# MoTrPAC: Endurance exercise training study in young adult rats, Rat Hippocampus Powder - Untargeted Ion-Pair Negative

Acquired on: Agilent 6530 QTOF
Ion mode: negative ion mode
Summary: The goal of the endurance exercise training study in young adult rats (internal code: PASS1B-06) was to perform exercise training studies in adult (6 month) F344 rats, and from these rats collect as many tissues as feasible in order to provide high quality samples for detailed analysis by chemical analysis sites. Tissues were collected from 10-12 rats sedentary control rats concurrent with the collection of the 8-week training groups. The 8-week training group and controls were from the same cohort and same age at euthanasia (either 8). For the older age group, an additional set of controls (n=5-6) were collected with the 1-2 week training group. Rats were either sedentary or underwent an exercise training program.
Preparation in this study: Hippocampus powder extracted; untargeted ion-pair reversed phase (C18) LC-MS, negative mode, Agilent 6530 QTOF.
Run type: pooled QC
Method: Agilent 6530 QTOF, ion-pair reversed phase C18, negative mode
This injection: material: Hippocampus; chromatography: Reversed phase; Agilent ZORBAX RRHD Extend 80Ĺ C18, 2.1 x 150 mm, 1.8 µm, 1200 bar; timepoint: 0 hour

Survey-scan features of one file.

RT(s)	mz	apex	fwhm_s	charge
338	632.913	1.3e3	7	-
338	563.022	1.0e3	5	-
338	794.957	9.8e2	14	-
339	351.057	1.2e3	10	-
339	723.978	1.2e3	9	-
339	401.954	1.2e3	11	-
339	796.972	1.0e3	11	-
340	648.200	2.9e3	6	1
340	87.009	2.6e3	9	-
340	895.988	1.3e3	6	-
341	99.009	2.8e3	7	-
341	494.022	2.6e3	9	-
341	142.999	2.5e3	14	-
341	721.961	1.4e3	10	1
341	59.014	1.3e3	6	-
342	326.111	4.3e3	9	-
342	129.020	3.3e3	18	-
342	738.202	2.8e3	7	1
342	115.004	2.3e3	8	-
342	112.988	1.6e3	9	-
342	647.136	1.6e3	12	-
342	141.017	1.1e3	9	-
342	145.014	1.0e3	11	-
343	645.121	2.4e3	9	1
343	422.927	1.8e3	14	-
343	135.029	1.4e3	10	-
343	111.009	1.1e3	10	-
343	699.035	1.0e3	12	-
344	462.033	1.9e3	8	1
344	471.107	1.6e3	5	-
344	1109.307	1.2e3	8	1
344	584.104	1.1e3	5	1
344	831.037	1.1e3	4	-
344	815.041	9.8e2	8	-
345	690.023	1.5e3	10	1
346	516.007	2.5e3	8	1
348	385.062	1.2e3	4	-
349	196.028	1.8e3	7	-
350	966.000	1.4e3	8	1
352	1023.978	2.5e3	9	-
352	535.027	1.4e3	4	-
353	639.187	3.7e3	4	-
353	102.976	2.8e3	6	-
353	522.107	2.2e3	5	-
353	59.015	1.6e3	4	-
353	671.123	1.4e3	4	-
354	147.030	3.4e3	10	-
354	429.058	2.9e3	6	-
354	87.009	2.3e3	7	-
354	401.057	1.2e3	10	-
355	209.031	4.4e3	9	-
355	1135.335	1.5e3	8	1
355	1112.021	1.3e3	6	-
356	298.024	4.3e3	5	-
356	722.988	3.2e3	7	1
356	504.052	3.1e3	4	-
356	624.012	2.5e3	4	1
356	1017.969	2.3e3	6	-
356	820.966	2.1e3	5	-
356	897.980	1.2e3	9	-
356	759.725	1.1e3	9	-
357	541.789	3.6e3	5	-
357	888.630	3.3e3	5	-
357	414.858	2.3e3	6	-
357	443.812	2.2e3	5	-
357	737.741	2.2e3	5	-
357	444.819	2.0e3	4	-
357	778.021	1.6e3	5	-
357	602.030	1.6e3	5	-
357	790.653	1.4e3	5	-
358	684.829	2.8e3	4	-
358	512.836	1.7e3	5	-
358	608.836	1.5e3	7	-
358	196.950	1.2e3	5	-
358	610.812	1.2e3	4	-
358	635.769	1.0e3	4	-
359	618.161	3.5e3	4	-
359	510.859	3.3e3	6	-
359	716.138	2.9e3	5	-
359	388.065	1.9e3	7	-
360	314.905	4.1e3	9	-
360	412.882	4.0e3	9	-
360	934.075	1.5e3	4	-
360	216.928	1.3e3	10	-
360	590.096	1.2e3	5	-
360	836.097	1.2e3	4	-
361	428.848	2.3e3	10	-
361	728.795	2.3e3	8	-
361	611.145	2.1e3	12	-
361	826.771	1.1e3	7	-
363	842.737	4.8e3	8	-
363	532.840	4.0e3	9	-
364	646.784	3.2e3	8	-
365	962.695	1.3e3	9	-
366	864.719	2.1e3	9	-
366	434.863	2.0e3	10	-
366	553.139	1.3e3	5	-
367	750.775	2.0e3	10	-
367	124.991	1.9e3	5	-
367	848.752	1.1e3	13	-
368	652.800	1.3e3	9	-
368	766.744	9.9e2	9	-
370	378.981	1.8e3	7	-
370	808.836	1.4e3	8	-
370	688.877	1.3e3	7	-
370	906.812	1.1e3	8	-
370	792.871	1.0e3	6	-
371	476.958	4.0e3	7	-
371	574.934	2.1e3	8	-
371	135.895	1.8e3	17	-
371	596.916	1.6e3	9	-
371	456.011	1.3e3	10	-
371	590.903	1.1e3	5	-
371	99.926	1.0e3	6	-
372	957.970	4.2e3	23	-
372	736.988	3.5e3	8	1
372	956.975	2.5e3	26	-
372	694.893	1.9e3	8	-
372	850.930	1.4e3	7	-
373	357.000	2.2e3	11	-
373	660.992	1.7e3	12	-
373	153.869	1.6e3	11	-
373	752.954	1.5e3	12	-
373	872.913	1.4e3	13	-
373	814.854	1.3e3	8	-
373	654.979	1.2e3	14	-
374	136.892	4.8e3	18	-
374	758.970	3.5e3	7	-
374	779.082	3.3e3	6	-
374	856.946	3.0e3	13	1
374	921.022	2.9e3	11	1
374	899.041	2.0e3	12	1
374	878.929	1.8e3	6	-
374	1083.074	1.7e3	8	1
374	976.908	1.7e3	7	1
374	970.889	1.5e3	9	-
374	774.937	1.0e3	13	-
374	934.809	9.9e2	6	-
375	259.023	4.6e3	13	-
375	1061.092	4.5e3	7	1
375	541.035	3.3e3	12	-
375	1018.999	2.5e3	10	1
375	958.973	1.5e3	21	-
375	1181.052	1.4e3	11	1
375	1138.959	1.4e3	6	-
375	1034.966	1.2e3	12	-
375	1090.849	1.0e3	11	-
376	780.951	1.2e3	6	-
376	155.865	1.2e3	6	-
376	992.872	1.0e3	15	-
376	1040.979	1.0e3	13	1
379	1012.983	1.5e3	11	-
380	197.809	1.7e3	4	-
380	358.947	1.4e3	9	-
380	1132.943	1.2e3	12	-
380	195.811	1.2e3	5	-
381	1011.030	2.5e3	17	-
388	243.968	9.9e2	13	-
389	489.040	1.3e3	9	-
391	406.317	2.0e3	13	1
391	328.937	1.2e3	11	-
393	89.025	4.5e3	10	-
394	419.047	2.2e3	10	-
394	425.065	1.5e3	8	-
394	307.035	1.0e3	8	-
395	501.051	1.5e3	6	-
395	531.062	1.3e3	9	-
395	389.036	1.2e3	6	-
396	201.038	2.0e3	4	-
396	116.929	1.0e3	9	-
396	533.110	9.8e2	4	-
397	203.083	1.1e3	5	-
398	319.044	1.1e3	10	-
399	550.994	1.4e3	4	-
400	647.016	1.6e3	8	-
400	841.008	1.4e3	6	-
400	754.948	1.3e3	8	-
401	259.023	2.3e3	9	-
401	453.018	2.0e3	7	-
401	932.969	1.2e3	7	-
401	461.045	1.1e3	11	-
401	1056.922	1.0e3	8	-
402	797.046	4.5e3	6	-
402	634.993	3.8e3	9	-
402	1185.035	2.3e3	6	-
402	650.961	2.0e3	7	-
402	1119.000	1.9e3	8	1
402	1110.995	1.7e3	6	-
402	1007.005	1.6e3	5	-
402	401.026	1.3e3	8	-
402	744.987	1.3e3	7	-
402	723.009	1.2e3	5	-
402	471.002	1.2e3	8	-
402	1028.991	1.1e3	6	-
402	813.011	1.1e3	9	-
402	1037.935	1.0e3	17	-
403	897.008	4.4e3	5	1
403	472.063	4.0e3	7	-
403	918.992	3.9e3	7	-
403	991.040	3.8e3	6	1
